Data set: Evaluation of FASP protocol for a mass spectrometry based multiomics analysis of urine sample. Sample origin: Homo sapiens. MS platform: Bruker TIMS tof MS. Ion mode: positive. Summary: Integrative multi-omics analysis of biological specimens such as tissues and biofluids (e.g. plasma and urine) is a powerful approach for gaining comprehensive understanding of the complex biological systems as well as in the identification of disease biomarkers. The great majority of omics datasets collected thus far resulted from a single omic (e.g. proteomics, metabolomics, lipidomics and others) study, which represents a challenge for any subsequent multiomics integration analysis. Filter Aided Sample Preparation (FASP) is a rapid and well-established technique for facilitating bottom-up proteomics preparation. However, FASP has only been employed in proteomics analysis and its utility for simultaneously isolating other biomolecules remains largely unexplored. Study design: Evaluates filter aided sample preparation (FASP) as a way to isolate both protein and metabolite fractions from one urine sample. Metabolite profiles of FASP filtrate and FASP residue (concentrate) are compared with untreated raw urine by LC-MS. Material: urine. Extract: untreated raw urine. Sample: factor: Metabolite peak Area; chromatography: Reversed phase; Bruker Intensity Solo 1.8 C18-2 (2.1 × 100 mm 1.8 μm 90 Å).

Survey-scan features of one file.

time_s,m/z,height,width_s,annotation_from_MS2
1100,501.368,1.0e4,19,
1104,457.343,1.4e4,19,
1104,413.317,1.2e4,19,
1113,442.400,2.3e4,172,C30H52NO+
1126,523.316,1.5e4,8,
1129,406.323,3.9e4,11,
1142,633.140,1.6e4,6,
1151,471.098,1.3e4,10,
1198,413.259,5.6e4,11,
1202,707.157,2.0e4,10,
1204,393.291,1.1e4,8,
1213,704.555,1.5e4,119,
1219,375.244,2.3e4,98,
1226,703.551,3.2e4,120,
1226,419.270,1.6e4,114,
1227,685.542,5.0e4,94,
1229,686.545,2.4e4,93,
1233,465.385,2.0e4,114,
1236,464.382,5.4e4,123,
1244,702.540,1.8e4,85,
1245,687.553,1.2e4,69,
1246,701.536,3.3e4,85,
1249,360.318,1.8e4,9,
1250,338.336,4.1e4,12,C22H44NO+
1265,838.825,2.0e4,2,
1266,226.948,1.1e5,2,
1266,780.539,5.3e4,3,
1266,362.920,5.0e4,2,
1266,430.907,4.6e4,2,
1266,782.553,3.9e4,3,
1266,566.879,2.5e4,2,
1266,702.851,2.4e4,2,
1266,498.893,2.1e4,2,
1266,634.866,2.1e4,2,
1266,90.975,2.0e4,2,
1266,770.838,2.0e4,2,
1266,158.961,1.9e4,2,
1266,242.921,1.9e4,2,
1266,808.569,1.6e4,3,
1266,848.525,1.1e4,2,
1266,288.917,1.2e4,2,
1267,786.588,1.6e4,5,
1268,758.557,4.9e4,4,
1268,760.572,3.4e4,4,
1268,478.322,1.2e4,3,
